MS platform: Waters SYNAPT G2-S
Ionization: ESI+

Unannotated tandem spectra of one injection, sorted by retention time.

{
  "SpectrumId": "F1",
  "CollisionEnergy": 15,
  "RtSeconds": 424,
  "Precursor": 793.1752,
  "mzs": [110.070, 138.128, 159.074, 227.070, 252.099, 326.724, 550.229, 591.340, 623.289, 634.242, 667.337, 672.277, 688.639, 689.090, 733.343, 737.803, 746.734, 748.585, 748.987, 749.179, 758.891, 765.009, 767.370, 775.404, 780.020, 782.288, 789.644, 790.017],
  "intensities": [628, 601, 651, 999, 486, 453, 434, 479, 439, 439, 547, 406, 486, 486, 615, 439, 479, 432, 561, 527, 918, 581, 449, 878, 459, 615, 878, 898]
}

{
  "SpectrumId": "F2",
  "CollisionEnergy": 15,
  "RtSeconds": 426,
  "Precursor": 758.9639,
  "mzs": [112.038, 129.102, 133.062, 144.063, 159.079, 181.062, 189.088, 226.122, 227.065, 286.107, 288.115, 298.102, 301.150, 316.108, 316.118, 387.149, 486.251, 559.306, 566.011, 592.634, 620.903, 668.522, 677.317, 700.324, 707.295, 720.944, 755.949, 758.970],
  "intensities": [241, 461, 201, 212, 240, 223, 206, 244, 999, 206, 206, 301, 347, 260, 427, 468, 217, 236, 206, 206, 221, 247, 206, 280, 227, 266, 201, 270]
}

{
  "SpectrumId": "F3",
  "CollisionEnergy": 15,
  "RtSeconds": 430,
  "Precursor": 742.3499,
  "mzs": [110.070, 120.081, 125.072, 167.082, 231.124, 556.242, 598.292, 609.420, 610.511, 616.580, 621.314, 637.310, 650.666, 661.986, 662.313, 662.333, 667.078, 682.373, 693.275, 699.305, 700.316, 716.353, 717.828, 722.120, 729.706, 733.872, 737.370, 742.346],
  "intensities": [304, 290, 332, 513, 327, 431, 293, 424, 396, 329, 329, 530, 293, 594, 394, 523, 286, 322, 297, 325, 357, 304, 357, 637, 499, 286, 417, 999]
}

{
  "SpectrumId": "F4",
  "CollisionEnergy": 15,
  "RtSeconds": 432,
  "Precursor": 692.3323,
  "mzs": [110.072, 129.102, 159.095, 173.093, 189.087, 264.889, 309.067, 349.115, 397.185, 471.194, 514.966, 542.932, 576.625, 577.491, 582.292, 611.203, 627.249, 630.800, 656.274, 661.334, 663.294, 665.012, 670.347, 677.970, 677.998, 685.328, 690.357, 692.327],
  "intensities": [682, 466, 635, 533, 398, 486, 554, 479, 574, 520, 473, 439, 662, 587, 938, 392, 418, 412, 493, 628, 831, 392, 533, 999, 398, 545, 526, 917]
}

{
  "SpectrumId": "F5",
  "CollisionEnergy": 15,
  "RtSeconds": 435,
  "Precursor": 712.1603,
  "mzs": [101.938, 110.072, 129.103, 341.154, 367.242, 475.266, 504.281, 520.931, 571.822, 584.626, 640.122, 640.602, 643.333, 649.484, 650.297, 652.360, 659.751, 662.313, 670.352, 674.500, 679.898, 690.335, 692.781, 694.617, 699.667, 704.167, 708.562, 709.024],
  "intensities": [749, 999, 941, 528, 447, 438, 424, 511, 430, 662, 470, 563, 505, 395, 476, 546, 604, 587, 412, 558, 534, 389, 459, 703, 662, 935, 842, 441]
}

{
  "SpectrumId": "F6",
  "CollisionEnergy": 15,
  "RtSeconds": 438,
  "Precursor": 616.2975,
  "mzs": [110.073, 120.082, 440.200, 536.746, 549.768, 558.787, 562.443, 569.016, 570.752, 573.266, 576.257, 584.761, 585.249, 585.258, 585.754, 585.765, 586.254, 593.764, 594.270, 594.287, 594.768, 596.300, 607.020, 607.305, 607.789, 608.294, 609.277, 616.297],
  "intensities": [86, 172, 85, 91, 132, 142, 114, 94, 85, 111, 107, 78, 90, 305, 221, 351, 135, 406, 342, 82, 137, 105, 81, 77, 210, 112, 86, 999]
}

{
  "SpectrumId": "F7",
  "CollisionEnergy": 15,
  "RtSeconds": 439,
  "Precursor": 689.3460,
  "mzs": [115.052, 120.081, 129.104, 136.074, 153.102, 173.127, 191.118, 199.109, 500.311, 510.221, 517.188, 533.770, 567.285, 573.326, 595.263, 609.058, 616.690, 622.317, 628.320, 629.176, 657.311, 659.825, 662.297, 669.004, 680.840, 684.335, 685.700, 689.345],
  "intensities": [193, 529, 256, 276, 190, 202, 193, 270, 211, 211, 191, 220, 211, 196, 193, 217, 291, 229, 205, 235, 236, 190, 279, 238, 267, 256, 312, 999]
}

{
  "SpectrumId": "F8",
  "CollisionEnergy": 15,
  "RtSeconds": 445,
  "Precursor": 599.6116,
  "mzs": [110.074, 115.088, 120.080, 129.104, 167.082, 170.094, 186.125, 187.114, 223.071, 244.091, 256.136, 316.146, 421.257, 455.787, 520.705, 538.277, 543.021, 545.924, 555.243, 569.813, 576.291, 581.549, 587.075, 587.764, 590.800, 594.825, 596.827, 596.960],
  "intensities": [630, 687, 984, 531, 439, 425, 510, 552, 842, 595, 453, 602, 432, 687, 446, 666, 595, 623, 432, 545, 460, 559, 474, 545, 850, 545, 467, 999]
}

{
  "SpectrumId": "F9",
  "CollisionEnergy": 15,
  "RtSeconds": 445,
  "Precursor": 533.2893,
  "mzs": [120.081, 129.101, 157.099, 166.023, 172.006, 179.117, 181.028, 183.041, 195.114, 210.099, 230.057, 231.130, 256.037, 260.154, 315.113, 351.173, 368.174, 388.047, 395.224, 410.234, 427.233, 446.278, 466.256, 466.931, 487.736, 491.093, 513.690, 528.259],
  "intensities": [331, 421, 221, 175, 673, 178, 353, 229, 165, 170, 460, 152, 999, 175, 155, 193, 322, 236, 170, 199, 219, 210, 219, 155, 161, 434, 167, 155]
}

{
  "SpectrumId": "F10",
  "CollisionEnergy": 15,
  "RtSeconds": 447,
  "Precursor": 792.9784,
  "mzs": [112.042, 129.104, 159.074, 245.077, 316.118, 348.076, 505.758, 696.243, 707.386, 710.291, 724.727, 743.867, 744.165, 760.304, 765.848, 766.798, 768.154, 779.365, 780.026, 780.694, 789.769, 789.989, 790.179, 790.372, 791.009, 791.356, 791.372, 791.393],
  "intensities": [340, 924, 370, 954, 785, 373, 375, 456, 358, 379, 427, 349, 379, 379, 466, 388, 375, 353, 401, 340, 432, 344, 418, 471, 436, 999, 389, 355]
}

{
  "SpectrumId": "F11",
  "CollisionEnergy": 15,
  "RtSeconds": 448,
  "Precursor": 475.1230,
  "mzs": [110.070, 119.050, 120.056, 190.063, 194.045, 194.208, 209.089, 213.030, 241.119, 286.150, 304.071, 304.081, 305.064, 306.067, 315.062, 331.171, 338.097, 340.125, 348.214, 362.185, 366.042, 385.201, 433.121, 439.739, 441.136, 446.481, 469.184, 475.124],
  "intensities": [83, 91, 57, 67, 84, 64, 130, 59, 55, 62, 449, 78, 61, 64, 94, 59, 90, 61, 93, 92, 68, 67, 62, 88, 80, 83, 66, 999]
}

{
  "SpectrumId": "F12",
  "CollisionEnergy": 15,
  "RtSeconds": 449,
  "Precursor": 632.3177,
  "mzs": [110.075, 120.081, 129.102, 136.075, 155.081, 195.076, 222.126, 235.118, 240.136, 394.653, 440.027, 496.788, 515.769, 560.228, 575.602, 576.938, 578.780, 598.076, 599.796, 604.852, 605.271, 608.662, 616.825, 616.993, 619.272, 626.284, 628.800, 629.644],
  "intensities": [548, 390, 999, 722, 459, 568, 384, 424, 465, 417, 383, 438, 459, 390, 431, 540, 671, 417, 678, 459, 821, 510, 465, 465, 394, 486, 848, 390]
}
